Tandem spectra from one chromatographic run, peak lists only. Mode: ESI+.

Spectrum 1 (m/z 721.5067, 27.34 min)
# Ion m/z	Int.
413.234	41
414.114	15
457.869	19
469.118	46
482.085	32
483.453	17
516.889	20
519.232	14
526.952	20
536.880	16
552.617	17
583.309	63
584.013	50
584.688	100
593.308	18
594.191	38
594.836	16
595.351	43
596.237	20
650.302	14
651.827	42
652.557	49
653.413	20
656.962	35
661.756	21
674.037	14
675.330	49
684.141	14

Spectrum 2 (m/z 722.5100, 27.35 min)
# Ion m/z	Int.
327.102	14
343.115	19
343.981	42
372.228	15
414.244	79
416.137	33
448.874	19
450.898	25
453.228	28
492.064	15
569.771	15
579.284	100
584.544	71
585.279	24
586.851	13
594.610	20
595.153	18
622.329	16
636.682	27
652.853	58
653.645	35
654.778	28
658.310	13
662.444	17
663.252	52
674.715	43
676.403	33
679.482	15

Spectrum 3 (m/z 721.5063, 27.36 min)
# Ion m/z	Int.
249.221	24
327.111	29
328.099	16
331.305	29
399.014	16
413.083	17
414.246	24
447.542	17
448.921	34
469.260	38
476.549	13
542.438	25
580.164	28
583.633	69
585.510	28
593.619	57
594.447	45
595.395	100
634.695	36
636.676	20
639.669	14
651.633	71
653.008	19
654.789	20
664.404	21
673.843	24
674.885	22
675.765	19

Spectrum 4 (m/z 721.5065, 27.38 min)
# Ion m/z	Int.
287.300	14
327.209	27
328.087	32
330.917	22
343.199	17
446.927	16
447.919	23
453.058	18
480.024	13
569.172	23
580.407	13
582.504	30
583.690	100
584.521	33
585.544	38
593.195	14
594.505	46
595.392	27
651.485	46
652.116	36
652.822	94
654.638	30
661.758	22
671.887	13
673.912	23
674.905	28
683.524	35
687.785	22

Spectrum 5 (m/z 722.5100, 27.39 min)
# Ion m/z	Int.
327.007	27
382.772	9
410.343	8
413.119	8
449.248	8
450.366	7
453.108	20
469.905	9
517.010	11
569.915	7
579.409	32
580.365	17
584.805	100
585.924	30
586.826	28
595.215	15
604.527	15
608.202	8
609.971	8
652.085	11
652.882	47
654.586	11
655.387	18
658.530	7
661.425	7
670.644	13
675.720	31
686.580	12

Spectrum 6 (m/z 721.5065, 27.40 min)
# Ion m/z	Int.
327.955	16
331.230	13
413.983	10
448.664	33
464.683	10
467.211	22
470.570	11
482.239	9
515.809	17
516.709	10
536.062	13
580.760	10
583.625	90
584.760	82
585.464	20
592.901	8
594.475	9
595.292	100
604.236	10
636.095	11
651.612	19
652.763	71
653.646	16
665.923	12
667.737	13
673.787	35
674.721	26
684.679	10

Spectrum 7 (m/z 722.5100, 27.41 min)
# Ion m/z	Int.
329.961	21
413.148	13
414.298	35
433.314	11
449.113	14
453.166	27
469.329	33
516.656	28
518.211	29
563.083	22
567.501	41
578.827	27
579.506	44
580.401	11
584.350	35
584.943	30
586.688	56
594.353	15
595.305	87
643.226	11
652.740	100
653.651	32
654.757	33
676.554	11
677.366	12
684.333	14
685.404	11
686.398	21

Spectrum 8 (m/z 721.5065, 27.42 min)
# Ion m/z	Int.
265.273	18
327.063	31
343.120	41
375.246	13
414.018	15
447.769	35
448.686	54
453.333	16
469.266	13
516.833	23
531.163	14
552.196	21
580.435	18
582.983	31
583.901	38
584.836	34
593.481	17
594.364	22
595.295	100
651.490	33
652.727	44
653.747	23
662.928	30
674.739	22
684.129	21
685.090	22
686.228	27
693.335	15

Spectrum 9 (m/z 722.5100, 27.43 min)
# Ion m/z	Int.
327.790	15
416.078	12
448.785	23
453.344	16
457.207	19
469.191	16
504.298	14
516.937	10
519.016	9
523.365	13
545.063	12
579.216	37
580.258	10
584.646	100
586.946	14
594.628	14
595.282	16
596.139	9
635.989	13
652.842	61
654.594	9
661.266	11
662.663	11
663.417	18
664.648	9
674.866	12
675.907	45
680.056	14

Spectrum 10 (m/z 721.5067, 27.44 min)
# Ion m/z	Int.
328.045	10
331.353	13
343.100	30
410.856	9
414.283	24
447.721	26
479.668	12
514.666	28
515.753	21
535.919	13
566.580	10
583.298	25
583.823	62
584.630	100
586.021	18
594.155	18
595.324	36
614.218	13
634.867	16
638.220	13
645.581	11
651.109	21
652.309	27
652.929	32
673.610	21
674.437	27
675.658	19
683.737	11

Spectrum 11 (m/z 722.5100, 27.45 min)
# Ion m/z	Int.
327.205	27
413.986	25
447.003	15
448.653	40
453.063	26
455.316	20
469.100	38
516.586	27
553.902	14
571.216	19
574.411	27
579.247	49
584.831	100
586.621	21
587.302	16
594.281	17
595.079	54
595.928	25
596.568	22
597.200	20
609.271	26
652.763	28
654.435	73
655.435	31
658.935	27
674.907	79
675.770	24
684.808	18

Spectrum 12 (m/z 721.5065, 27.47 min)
# Ion m/z	Int.
326.870	40
331.139	49
413.281	23
414.074	30
420.232	29
448.674	56
453.080	25
467.323	28
469.173	37
498.171	29
500.870	23
502.589	22
515.857	28
579.715	38
583.743	73
584.690	90
585.396	71
593.947	37
594.667	43
595.296	38
651.648	52
652.912	100
663.422	27
673.892	42
674.699	70
675.704	45
678.400	22
693.554	74

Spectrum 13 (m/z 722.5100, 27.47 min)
# Ion m/z	Int.
294.983	13
327.153	22
329.103	8
391.112	13
446.724	8
449.027	10
452.952	9
459.026	11
468.269	8
469.157	37
474.523	10
482.992	8
579.253	32
584.540	100
585.767	45
592.601	10
595.405	32
601.530	11
606.853	10
607.691	11
652.759	60
653.630	10
654.464	8
663.394	18
674.967	26
675.943	24
685.075	9
686.480	11

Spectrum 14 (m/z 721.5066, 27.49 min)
# Ion m/z	Int.
326.913	14
328.299	47
331.393	38
412.978	24
446.670	27
448.203	22
448.844	24
449.482	14
469.384	19
516.805	16
519.299	14
534.107	18
537.900	22
557.538	16
580.244	16
583.771	100
584.840	51
585.694	41
594.448	79
595.369	62
596.291	18
636.370	45
651.606	19
652.728	33
653.700	31
667.733	21
673.653	46
685.146	22

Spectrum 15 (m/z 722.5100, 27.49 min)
# Ion m/z	Int.
327.135	33
331.106	29
340.260	17
364.306	26
448.796	43
453.118	32
469.206	51
471.834	22
496.497	23
527.878	18
568.534	24
579.182	60
580.225	23
584.830	85
585.855	54
586.488	53
587.199	51
595.238	100
596.314	41
607.403	17
608.273	17
651.823	22
653.131	36
654.939	40
663.646	17
676.280	26
676.922	20
684.256	24

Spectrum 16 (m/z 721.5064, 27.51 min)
# Ion m/z	Int.
262.713	24
328.162	23
344.058	32
447.805	72
448.742	69
453.111	29
454.276	41
464.072	21
469.547	22
544.538	37
582.685	18
583.691	100
584.790	85
585.906	21
593.715	23
595.426	84
596.339	32
604.636	40
606.572	20
608.430	22
636.968	46
651.704	83
652.760	100
654.161	26
661.305	42
662.965	98
663.610	21
673.873	23

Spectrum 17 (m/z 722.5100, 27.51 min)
# Ion m/z	Int.
331.024	25
343.228	11
413.420	11
448.709	26
450.751	13
453.069	13
469.013	17
519.006	15
526.647	9
570.568	12
577.178	9
579.350	23
580.088	16
584.667	100
585.864	25
586.954	35
596.391	21
605.533	34
607.444	9
608.339	16
617.502	11
652.644	30
653.261	9
653.813	16
654.792	39
670.971	15
676.045	28
685.242	23

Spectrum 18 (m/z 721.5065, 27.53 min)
# Ion m/z	Int.
327.302	19
447.530	39
448.054	46
449.347	31
455.404	17
469.198	22
513.418	19
515.774	22
516.934	31
574.489	25
583.858	42
584.700	95
594.844	63
595.445	42
596.089	57
624.868	27
639.337	22
649.212	20
651.202	32
652.695	100
654.039	29
655.150	42
656.830	33
662.892	45
664.631	24
673.550	27
675.246	32
684.548	28

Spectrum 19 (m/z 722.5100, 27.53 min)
# Ion m/z	Int.
327.113	34
331.311	69
342.820	41
343.863	42
453.275	46
498.504	27
516.673	33
518.246	31
525.297	30
534.814	32
536.513	51
555.036	31
579.406	56
580.587	39
584.942	37
585.470	31
586.714	34
589.158	46
595.213	51
622.355	51
650.276	47
652.547	100
653.868	43
654.889	38
660.625	29
663.336	55
664.294	29
675.975	50

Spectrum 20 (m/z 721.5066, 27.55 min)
# Ion m/z	Int.
327.098	41
331.180	21
343.010	24
447.896	58
449.247	19
469.125	18
516.889	17
583.093	62
583.773	100
584.668	56
585.456	46
593.414	59
594.375	33
595.211	73
596.338	60
616.425	18
620.685	29
624.325	21
651.859	42
652.405	97
653.902	34
654.504	15
662.052	14
663.179	20
674.787	61
683.914	16
687.641	16
692.483	13

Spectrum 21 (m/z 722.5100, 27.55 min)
# Ion m/z	Int.
315.193	14
327.144	44
328.050	14
342.977	27
413.356	18
448.281	14
453.298	30
469.328	32
470.765	18
516.826	25
554.478	13
568.724	16
574.699	24
579.225	38
584.669	100
586.020	14
586.533	39
594.201	34
594.708	18
595.308	94
637.390	13
652.787	29
654.054	28
654.755	34
657.581	16
666.098	16
675.110	39
676.472	23

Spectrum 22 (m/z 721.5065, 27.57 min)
# Ion m/z	Int.
327.043	9
330.081	12
331.168	42
361.999	11
413.335	16
448.961	40
516.875	24
518.508	11
520.598	32
566.994	12
569.661	14
574.485	9
578.408	8
580.673	24
583.657	57
584.583	100
593.346	18
595.221	64
603.873	9
636.643	14
651.666	25
652.646	74
655.101	21
662.229	55
663.342	32
665.676	11
668.031	8
675.283	26

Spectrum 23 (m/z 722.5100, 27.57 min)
# Ion m/z	Int.
226.910	17
328.126	23
331.125	15
332.263	24
343.058	15
373.036	15
413.427	43
449.047	32
450.873	17
468.784	15
481.072	15
520.834	40
579.056	57
581.101	23
584.832	100
586.847	43
594.782	19
595.494	42
596.429	23
652.692	57
653.485	23
654.408	26
661.303	14
664.183	17
665.142	16
675.166	31
677.277	42
683.272	16

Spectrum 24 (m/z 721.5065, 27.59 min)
# Ion m/z	Int.
326.994	94
331.175	68
413.510	22
430.696	21
448.773	97
449.307	34
453.264	44
455.249	31
459.297	27
469.331	57
517.783	35
583.584	79
584.650	100
585.582	42
593.354	38
594.330	28
595.942	37
596.507	27
604.967	38
621.576	24
634.805	41
651.627	88
652.183	35
652.848	21
653.840	22
656.837	21
674.253	45
684.761	25

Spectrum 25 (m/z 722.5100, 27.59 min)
# Ion m/z	Int.
294.919	25
342.978	22
413.184	40
450.211	43
450.921	40
468.253	20
469.283	50
489.136	18
516.941	30
526.947	29
579.438	51
584.491	100
585.866	19
586.772	16
595.281	93
595.959	33
596.673	21
597.290	16
625.332	23
636.596	27
641.796	15
645.280	22
652.405	56
652.950	79
654.867	44
663.880	17
675.099	27
676.923	17

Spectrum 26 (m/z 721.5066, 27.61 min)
# Ion m/z	Int.
326.961	10
329.842	9
330.938	20
342.980	16
371.734	10
378.959	14
448.093	9
448.875	32
453.155	20
466.986	11
468.900	35
496.696	10
500.475	14
515.686	8
516.522	10
527.059	11
570.339	9
579.197	14
583.675	100
584.399	31
593.463	11
595.224	46
616.640	9
651.641	17
652.643	63
672.340	11
674.266	33
675.597	22

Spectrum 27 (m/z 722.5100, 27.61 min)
# Ion m/z	Int.
304.976	26
343.236	16
349.297	28
425.284	17
448.847	35
450.769	14
453.217	31
453.915	39
469.240	60
481.239	14
515.761	36
516.880	26
517.967	33
579.203	100
582.639	17
584.878	64
585.844	15
595.189	75
595.853	38
596.390	28
606.865	24
652.867	43
654.358	43
674.559	23
675.336	28
676.077	15
686.245	15
686.941	52

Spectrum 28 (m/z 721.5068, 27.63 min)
# Ion m/z	Int.
326.977	36
330.296	25
331.067	28
343.100	42
430.802	22
447.872	30
453.267	49
454.071	29
470.193	29
523.526	28
583.842	100
584.683	70
593.301	24
594.681	27
595.261	48
602.135	31
624.337	21
637.084	24
649.229	22
651.231	20
651.882	62
652.708	92
654.307	25
655.725	30
661.267	37
674.292	31
674.997	57
675.556	39

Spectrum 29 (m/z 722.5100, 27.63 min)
# Ion m/z	Int.
327.078	14
328.089	18
341.216	14
342.815	23
447.069	17
448.416	11
449.161	13
517.870	13
536.399	13
578.357	13
579.295	66
584.666	100
585.689	10
586.766	42
594.384	58
594.991	44
614.973	13
639.051	11
652.714	41
653.457	17
654.378	38
662.088	11
664.382	12
675.478	13
676.019	18
677.074	21
685.759	17
695.616	13

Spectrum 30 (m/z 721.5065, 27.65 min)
# Ion m/z	Int.
327.085	25
328.099	29
343.063	31
380.968	16
418.383	21
430.672	27
448.745	41
467.287	18
482.941	19
498.682	20
515.790	29
583.299	71
583.892	57
584.716	100
593.176	21
594.256	19
594.901	81
595.405	40
596.374	18
603.922	13
651.336	48
652.691	69
653.292	23
654.542	20
661.875	13
673.995	14
675.517	17
676.617	21

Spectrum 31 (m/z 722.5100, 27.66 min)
# Ion m/z	Int.
291.090	29
331.173	45
343.155	36
345.254	32
448.727	24
453.103	22
516.653	29
543.488	21
579.146	68
579.723	29
582.067	25
584.705	43
585.232	22
586.128	34
594.348	21
595.416	25
596.252	60
597.356	23
604.716	52
606.745	21
638.183	27
652.689	100
653.320	39
654.750	95
662.413	34
674.852	54
675.701	32
678.722	21

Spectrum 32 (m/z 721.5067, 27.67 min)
# Ion m/z	Int.
331.329	16
339.171	15
343.119	19
430.711	18
447.752	49
448.768	32
454.181	63
470.096	17
517.821	15
579.265	18
582.720	19
583.532	68
584.178	75
584.808	60
592.704	26
594.405	27
595.264	37
596.435	39
602.663	17
605.392	17
651.848	100
652.535	52
659.314	26
673.860	15
675.270	43
682.989	17
684.594	17
690.875	24

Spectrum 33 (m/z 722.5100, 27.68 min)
# Ion m/z	Int.
320.009	18
327.252	13
330.836	16
410.138	12
413.247	17
432.968	14
453.290	27
454.401	14
458.792	11
470.063	19
498.729	10
503.121	14
516.792	11
531.562	12
578.464	12
579.226	63
584.419	50
585.236	37
594.829	30
595.340	54
596.446	12
652.530	100
654.712	41
660.904	15
663.978	21
665.889	12
674.926	49
676.821	20

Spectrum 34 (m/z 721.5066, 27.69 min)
# Ion m/z	Int.
252.919	18
267.333	15
331.231	33
343.163	16
448.492	41
470.021	13
498.702	28
516.362	17
516.992	18
549.866	15
572.803	13
583.700	82
584.721	100
585.887	28
593.509	50
594.369	28
595.330	60
605.638	16
608.297	15
613.161	17
630.280	22
631.437	14
651.591	65
652.619	82
653.680	32
667.299	16
674.246	27
677.233	13

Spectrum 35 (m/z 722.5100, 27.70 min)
# Ion m/z	Int.
327.239	37
329.132	13
331.120	26
343.158	38
388.903	13
432.759	33
449.307	84
469.124	16
516.806	41
567.350	13
579.284	38
584.523	100
585.249	45
586.790	58
595.201	41
596.099	20
597.473	17
636.714	18
637.479	19
651.398	22
652.425	95
653.033	14
654.523	74
655.055	14
663.427	23
665.830	19
674.703	50
675.626	24

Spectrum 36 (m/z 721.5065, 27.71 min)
# Ion m/z	Int.
289.238	10
310.990	17
327.206	40
331.243	22
423.991	38
447.778	32
455.818	19
468.280	12
498.928	13
516.840	28
526.653	15
533.778	11
579.201	13
582.770	25
583.737	100
584.459	38
584.963	27
585.563	13
593.550	14
594.192	21
595.177	59
636.676	11
651.814	27
652.581	64
653.821	14
661.407	25
673.801	18
674.764	18

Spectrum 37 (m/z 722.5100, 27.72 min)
# Ion m/z	Int.
326.924	34
344.250	27
448.824	53
453.132	51
469.137	100
471.228	28
517.000	67
569.057	24
579.202	58
584.815	75
585.575	23
586.606	55
593.241	19
595.181	63
596.243	80
607.470	20
648.240	37
652.679	34
654.598	22
661.408	30
663.325	32
664.302	18
665.000	48
674.930	44
676.106	35
677.173	21
680.997	19
692.155	21

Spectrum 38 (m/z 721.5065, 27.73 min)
# Ion m/z	Int.
355.141	20
380.975	17
420.781	15
430.932	15
446.651	20
448.676	17
469.201	21
569.423	16
579.240	59
580.362	17
582.592	23
583.598	100
584.673	71
593.375	34
594.004	22
594.907	31
596.365	55
622.678	15
651.504	61
652.142	21
652.899	18
660.442	15
661.640	29
662.942	19
664.238	32
665.013	16
673.959	18
674.734	20

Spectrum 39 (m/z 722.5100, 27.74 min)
# Ion m/z	Int.
226.812	19
342.977	32
413.217	45
414.195	20
421.659	27
447.722	17
448.899	50
450.668	31
452.775	20
467.035	51
469.172	53
470.171	37
517.049	36
568.571	23
579.222	61
584.714	83
585.922	26
586.810	49
595.080	82
637.158	21
652.567	100
653.677	37
654.512	85
664.644	23
674.882	35
675.503	55
686.677	24
695.401	29

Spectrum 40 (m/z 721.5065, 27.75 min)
# Ion m/z	Int.
326.850	28
331.289	27
342.988	22
391.242	14
430.671	19
447.964	24
449.526	20
453.106	23
467.229	14
469.210	23
494.401	28
515.666	44
517.056	16
534.593	13
563.606	14
583.548	66
584.691	100
585.565	33
592.539	14
594.444	21
595.360	21
596.324	35
651.648	18
652.179	31
652.756	82
653.531	16
674.902	43
676.233	15

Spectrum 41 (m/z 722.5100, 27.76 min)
# Ion m/z	Int.
331.133	31
449.166	21
453.268	35
465.065	12
470.160	14
516.798	48
524.999	14
579.009	61
584.663	88
586.551	34
592.609	16
594.360	35
595.307	77
595.976	18
596.477	32
599.425	15
601.286	28
605.166	21
624.384	27
630.687	13
652.679	100
654.434	61
664.556	24
665.406	15
674.784	70
675.598	20
685.723	19
695.168	17

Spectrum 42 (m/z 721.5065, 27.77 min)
# Ion m/z	Int.
299.127	28
327.287	30
342.706	20
365.168	12
447.687	17
448.924	23
454.089	21
469.062	26
515.507	14
521.177	12
583.628	86
584.665	56
585.366	28
593.654	23
594.373	20
595.307	13
642.705	19
651.663	100
652.769	54
653.770	30
661.817	16
663.317	18
664.288	24
674.348	27
677.690	15
678.409	27
684.723	12
687.313	17

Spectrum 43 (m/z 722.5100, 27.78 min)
# Ion m/z	Int.
322.748	18
328.319	16
405.391	16
448.544	24
453.113	38
468.881	36
470.103	23
489.029	18
495.313	15
516.893	17
518.737	15
527.094	18
551.293	17
579.296	81
584.542	100
586.927	38
594.484	22
595.273	91
596.445	28
601.417	20
606.579	14
652.221	30
652.848	67
654.417	17
663.174	31
675.602	17
676.959	17
684.839	22

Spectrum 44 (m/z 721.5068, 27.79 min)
# Ion m/z	Int.
312.811	24
326.802	33
338.933	25
406.049	43
447.237	27
448.700	89
449.462	59
453.250	27
469.056	23
470.299	22
483.231	23
516.814	70
525.440	38
533.975	45
568.508	29
569.214	22
580.726	29
582.727	22
583.713	100
584.662	55
595.267	48
605.976	32
651.446	68
652.525	38
653.293	65
663.291	23
675.041	57
675.757	21

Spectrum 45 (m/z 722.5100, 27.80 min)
# Ion m/z	Int.
327.989	59
343.082	30
440.883	27
449.442	39
450.529	26
453.060	41
455.200	21
467.948	18
469.251	83
475.385	34
554.911	38
577.128	24
579.353	36
584.688	31
585.808	23
586.532	37
595.214	72
596.070	46
621.171	41
652.859	72
654.713	100
655.280	19
664.685	23
667.601	26
675.509	49
676.881	21
677.516	34
685.279	45

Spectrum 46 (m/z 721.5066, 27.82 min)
# Ion m/z	Int.
226.994	21
327.009	25
331.226	30
343.073	43
343.838	25
447.818	28
448.681	57
468.867	24
470.268	38
516.600	58
517.107	19
553.426	30
578.998	29
580.513	32
583.755	100
584.553	24
595.387	47
634.601	25
640.462	24
651.731	53
652.466	22
653.043	62
654.273	26
662.171	49
673.351	23
674.368	29
685.107	22
686.863	19

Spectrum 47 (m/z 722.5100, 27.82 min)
# Ion m/z	Int.
328.058	45
342.995	35
345.323	12
352.684	17
450.975	22
453.249	37
459.011	16
469.155	52
539.887	20
579.379	49
584.706	100
585.828	41
586.653	35
592.392	18
594.944	14
595.451	14
596.384	40
604.897	20
652.149	23
652.674	32
653.717	58
654.584	26
655.103	18
663.365	13
664.005	13
665.460	20
676.100	14
677.078	26

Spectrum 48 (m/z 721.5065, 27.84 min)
# Ion m/z	Int.
326.900	42
331.081	28
367.990	15
446.770	24
447.679	39
451.101	29
469.065	34
470.494	19
516.222	24
525.471	23
579.159	33
582.755	20
583.581	63
584.692	100
585.827	19
591.974	30
593.461	29
594.262	31
595.472	48
649.335	16
651.603	51
652.476	79
653.829	16
661.742	35
664.520	16
674.066	19
675.909	17
684.453	20

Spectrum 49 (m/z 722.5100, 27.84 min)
# Ion m/z	Int.
331.362	30
343.010	47
427.457	23
442.125	20
448.965	21
449.505	28
453.350	24
457.421	42
516.784	36
526.729	44
536.891	21
557.299	24
579.462	31
584.690	85
585.787	56
586.821	24
588.548	20
595.073	26
596.858	27
603.128	42
629.661	32
652.460	100
653.930	65
654.706	29
665.441	31
676.702	44
677.247	23
691.612	42

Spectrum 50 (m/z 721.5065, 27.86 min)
# Ion m/z	Int.
327.042	31
331.214	37
343.113	44
430.765	24
447.823	67
453.174	33
468.166	37
469.149	45
478.977	19
516.796	49
565.204	24
583.801	100
584.752	73
593.477	29
594.445	49
594.993	96
595.495	43
596.420	24
636.251	23
637.049	28
651.859	51
652.570	84
653.361	28
653.951	25
662.570	23
664.307	37
681.868	32
701.477	34

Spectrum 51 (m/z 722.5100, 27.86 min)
# Ion m/z	Int.
294.708	50
331.129	27
343.182	55
430.944	21
448.959	29
449.525	24
469.291	70
518.557	26
524.975	25
572.687	21
579.173	82
580.458	46
584.824	100
586.829	67
594.680	60
595.357	75
596.446	38
603.504	27
604.823	27
652.734	88
653.549	22
654.422	70
654.974	22
661.582	23
664.137	26
674.397	23
675.950	34
676.587	30

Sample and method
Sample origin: Thalassiosira pseudonana
Mass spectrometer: Thermo Scientific LTQ FT Ultra
Preparation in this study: Extracts reconstituted in 90:10 water:acetonitrile; reverse-phase Synergi Fusion-RP column; LTQ FT Ultra, ESI positive, m/z 100-1000.
This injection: method: reverse phase LC, LTQ FT Ultra, ESI positive; extract: 90:10 water:acetonitrile
Study: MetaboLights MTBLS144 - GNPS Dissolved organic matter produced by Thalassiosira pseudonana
